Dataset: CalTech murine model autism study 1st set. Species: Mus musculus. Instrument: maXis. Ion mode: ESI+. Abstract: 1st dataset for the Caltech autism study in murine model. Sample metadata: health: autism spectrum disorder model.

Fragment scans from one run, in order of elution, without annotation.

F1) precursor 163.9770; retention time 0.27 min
strong (>30%): 163.9776
medium (5-30%): 120.9651
weak (<5%): 104.0469 119.9986 123.0028 124.0092 142.0303 147.0119

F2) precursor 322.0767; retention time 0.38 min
strong (>30%): 130.0491 176.0355 194.0445 212.0538 258.0613 276.0710 286.0540 304.0646 322.0779
medium (5-30%): 84.0440

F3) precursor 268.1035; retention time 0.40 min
strong (>30%): 136.0620 137.0439 268.1013
medium (5-30%): 102.0532 132.0764 133.0922 136.0167 177.0484 193.0182 240.9933

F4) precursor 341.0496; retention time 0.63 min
strong (>30%): 130.0505 148.0597 194.0419 212.0540 258.0602 276.0737 304.0659 322.0782 341.0486
medium (5-30%): 84.0446

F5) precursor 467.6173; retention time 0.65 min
strong (>30%): 179.0476 240.0548 304.0636 307.0851 322.0751
medium (5-30%): 131.0475 176.0358 194.0444 199.0683 276.0665

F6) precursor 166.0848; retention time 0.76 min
strong (>30%): 120.0793 166.0851
medium (5-30%): 84.9592 103.0526 107.9841 118.0661 124.9916 128.9840 139.0166 142.0375

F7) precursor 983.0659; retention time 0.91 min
strong (>30%): 922.0046
medium (5-30%): 149.0094 411.9399 521.3868 565.9799 659.8738 677.9832 742.8994 799.9882 923.0162

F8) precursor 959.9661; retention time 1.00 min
strong (>30%): 959.9720
medium (5-30%): 244.9220 269.0891 336.9531 488.8087 550.9110 834.7759 920.5897 923.0773 957.9785

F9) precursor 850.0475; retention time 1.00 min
strong (>30%): 808.0028
medium (5-30%): 356.9904 415.8920 540.5761 583.9885 632.4734 655.9642 675.9765 809.0048 850.0464

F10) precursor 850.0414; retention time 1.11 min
strong (>30%): 807.9992 850.0414
medium (5-30%): 216.9792 291.0670 319.9327 451.9510 655.9745 675.9846 726.5419 809.0248

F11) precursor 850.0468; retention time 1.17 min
strong (>30%): 807.9994 850.0461
medium (5-30%): 256.9612 509.7483 547.5293 583.9714 675.9872 757.6208 807.9299 808.9993

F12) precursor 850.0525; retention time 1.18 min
strong (>30%): 807.9966
medium (5-30%): 246.9180 319.9306 349.0031 472.7576 655.9684 675.9802 779.8794 809.0098 850.0536

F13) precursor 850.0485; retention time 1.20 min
strong (>30%): 808.0067 850.0482
medium (5-30%): 175.9934 368.9918 379.0012 564.9993 574.0389 675.9708 675.9945 809.0012

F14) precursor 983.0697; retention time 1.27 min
strong (>30%): 922.0065
medium (5-30%): 453.9457 519.9924 551.8743 565.9659 677.9752 887.5123 923.0237 923.9859 944.0027

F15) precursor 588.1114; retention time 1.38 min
strong (>30%): 136.0614 588.1138
medium (5-30%): 137.0565 250.0964 297.8202 428.0272 429.0457 459.9281 490.8812 524.0709

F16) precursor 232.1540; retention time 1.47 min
strong (>30%): 85.0285 192.9761 232.1506
medium (5-30%): 116.9815 144.9616 164.9845 173.0890 190.0392 190.9630 190.9822

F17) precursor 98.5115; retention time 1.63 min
strong (>30%): 87.0030 96.0079
medium (5-30%): 90.9489

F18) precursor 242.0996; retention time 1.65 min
strong (>30%): 127.0498 242.1005
medium (5-30%): 98.9758 131.9727 140.0002 155.9716 173.9830 179.0519 196.8920 200.9611

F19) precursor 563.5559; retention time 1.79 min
strong (>30%): 136.0611 428.0351 563.5536
medium (5-30%): 407.2304 482.2539 508.0047 531.5206 543.5063 561.2701 561.7705

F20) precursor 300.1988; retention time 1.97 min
strong (>30%): 193.1377 300.1999
medium (5-30%): 102.0905 123.1161 136.0839 145.0497 159.0638 202.1077 216.1219
weak (<5%): 218.1274

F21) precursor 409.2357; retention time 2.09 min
strong (>30%): 120.0813 409.2351
medium (5-30%): 110.0709 178.1329 201.0802 241.0063 245.1268 295.1427 297.0743 397.3045

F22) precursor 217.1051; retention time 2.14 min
strong (>30%): 217.1024
medium (5-30%): 98.9771 111.9794 132.9600 133.9261 146.9946 159.9146 173.9836 194.9757 195.0267

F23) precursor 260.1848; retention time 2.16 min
strong (>30%): 260.1872
medium (5-30%): 85.0276 149.0111 173.0018 183.0303 201.1074 216.1718 217.0811 231.9059
weak (<5%): 224.2130

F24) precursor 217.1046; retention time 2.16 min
strong (>30%): 217.1041
medium (5-30%): 131.9237 137.0197 144.8906 150.9678 173.9853 174.0904 174.9832 199.0396 211.9518

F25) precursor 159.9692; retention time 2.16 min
strong (>30%): 98.9737 116.0630 117.0703 119.0476 128.0597 129.0707 131.0825 133.0634 143.0466 159.9687

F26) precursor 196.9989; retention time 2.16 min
strong (>30%): 155.9764 173.9845
medium (5-30%): 132.9584 135.1081 150.9679 158.0387 174.9888 179.1080 182.0402 185.0709

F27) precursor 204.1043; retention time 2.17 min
strong (>30%): 204.1019
medium (5-30%): 81.0706 86.9902 117.0701 129.1392 162.9712 163.9671 187.0745 188.0745 197.9685

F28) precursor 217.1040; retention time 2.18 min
strong (>30%): 217.1053
medium (5-30%): 111.9806 118.0750 137.0258 143.9580 158.9360 163.0054 165.0468 189.0919 203.0366

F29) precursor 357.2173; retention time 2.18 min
strong (>30%): 117.0694 216.1245 250.1605 357.2148
medium (5-30%): 99.0422 115.0412 188.9983 202.1064 245.1565 327.2076

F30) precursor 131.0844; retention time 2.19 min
strong (>30%): 131.0849
medium (5-30%): 103.0368 112.1198 113.9634 116.0603

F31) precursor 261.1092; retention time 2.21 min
strong (>30%): 261.1091
medium (5-30%): 116.9879 120.9363 121.1017 128.8942 133.9984 177.0077 195.0162 237.0233 254.9885

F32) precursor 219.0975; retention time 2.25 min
strong (>30%): 219.0958
medium (5-30%): 105.0329 129.0691 178.0300 196.1241 207.0591 208.9097
weak (<5%): 183.1372 191.1051 202.1155

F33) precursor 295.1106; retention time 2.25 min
strong (>30%): 85.0102 120.0782 295.1127
medium (5-30%): 102.0359 117.0739 164.1003 166.0872 204.9940 206.0653 260.1345

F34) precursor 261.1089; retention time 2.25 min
strong (>30%): 219.0998
medium (5-30%): 103.0093 115.9748 117.0712 131.9732 194.0772 194.9787 236.9988 237.1046 261.1119

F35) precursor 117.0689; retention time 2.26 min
strong (>30%): 117.0691
medium (5-30%): 115.0535
weak (<5%): 74.9379 75.9457

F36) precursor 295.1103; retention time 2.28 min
strong (>30%): 102.0371 120.0813 295.1134
medium (5-30%): 85.0122 166.0870 193.0950 206.0642 236.9353 249.1044 269.0413

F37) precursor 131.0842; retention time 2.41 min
strong (>30%): 131.0853
medium (5-30%): 75.0282 90.9030 103.0549 113.9613 115.0535 119.0156 129.0684
weak (<5%): 90.9500 112.0736

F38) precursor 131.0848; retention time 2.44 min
strong (>30%): 131.0847
medium (5-30%): 84.0803 86.0953 87.9452 88.9531 90.9010 90.9470 113.9634 116.9736 119.0073

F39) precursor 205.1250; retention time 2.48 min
strong (>30%): 205.1256
medium (5-30%): 75.0257 148.0561 149.0186 169.0471 176.9823 181.9740 186.0993 186.1333 188.0423

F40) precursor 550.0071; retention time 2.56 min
strong (>30%): 526.9926
medium (5-30%): 115.9591 131.9738 133.9727 328.0415 356.9232 527.4924 527.9852 531.5031 538.4619

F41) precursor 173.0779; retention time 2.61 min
strong (>30%): 149.9393 173.0782
medium (5-30%): 119.0484 128.9813 132.9583 150.0100 154.9637 155.9729 157.1072 161.0797

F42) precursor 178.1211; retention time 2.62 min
strong (>30%): 178.1217
medium (5-30%): 115.0563 119.0452 135.9270 149.9800 155.9727 164.9513 167.9852

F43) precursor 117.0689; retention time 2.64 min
strong (>30%): 117.0688
medium (5-30%): 115.0535
weak (<5%): 91.0542 93.0359

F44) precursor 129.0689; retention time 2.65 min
strong (>30%): 129.0702
medium (5-30%): 90.9494 112.0757 116.0305

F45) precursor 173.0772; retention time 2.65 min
strong (>30%): 173.0787
medium (5-30%): 129.0670 131.9274 133.0027 134.0484 142.9635 145.9891 148.9773 149.9085 149.9387

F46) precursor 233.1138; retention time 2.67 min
strong (>30%): 233.1164
medium (5-30%): 90.9773 125.0130 129.0679 130.0705 168.9866 209.9635 210.9510 211.9654 215.0678

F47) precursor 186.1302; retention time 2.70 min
strong (>30%): 163.1155 186.1327
medium (5-30%): 75.0281 135.0109 145.1048 145.9499 157.1098 164.0604 164.9875 181.1241

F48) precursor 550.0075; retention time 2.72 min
strong (>30%): 115.9598 526.9908 527.4908
medium (5-30%): 247.9284 283.0495 396.7373 526.5078 531.5035 538.4908 540.4866

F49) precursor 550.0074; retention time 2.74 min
strong (>30%): 115.9592 133.9689 526.9948
medium (5-30%): 389.9856 431.9503 525.9917 526.5012 527.4954 538.5149 540.5165

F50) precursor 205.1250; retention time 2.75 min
strong (>30%): 205.1272
medium (5-30%): 75.0262 115.1095 136.1066 146.1079 181.9763 187.1208
weak (<5%): 149.9807 181.1366 185.1313

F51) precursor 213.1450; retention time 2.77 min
strong (>30%): 213.1455
medium (5-30%): 109.0979 131.9328 149.1281 165.9774 190.9659 190.9895 195.1210 195.1425 197.1554

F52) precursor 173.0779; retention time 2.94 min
strong (>30%): 149.9351 173.0755
medium (5-30%): 99.0779 111.9824 131.9304 132.0048 153.9729 155.1019 159.9203 167.9545

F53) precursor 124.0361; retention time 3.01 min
strong (>30%): 81.0672 113.9618 124.0385
medium (5-30%): 80.0435

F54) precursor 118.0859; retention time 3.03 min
strong (>30%): 118.0866
weak (<5%): 110.1617

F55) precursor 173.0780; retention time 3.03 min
strong (>30%): 173.0778
medium (5-30%): 101.0431 111.9820 113.9615 132.0012 132.9575 149.9374 150.0148 155.9764 159.0505

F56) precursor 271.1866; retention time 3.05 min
strong (>30%): 271.1879
medium (5-30%): 81.0716 106.0856 110.1070 166.9576 225.0251 225.2369 254.2643 255.1585 256.1571

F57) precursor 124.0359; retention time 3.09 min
strong (>30%): 90.9481 113.9628
medium (5-30%): 97.9369

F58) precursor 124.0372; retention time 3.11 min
strong (>30%): 80.0498

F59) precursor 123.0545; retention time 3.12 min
strong (>30%): 123.0529
medium (5-30%): 90.9425 113.9622
weak (<5%): 87.0158

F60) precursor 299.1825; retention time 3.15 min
strong (>30%): 121.1013 154.9362 174.1309 237.1138 257.0151 265.8667 279.2291 283.0609 283.1703 289.0424
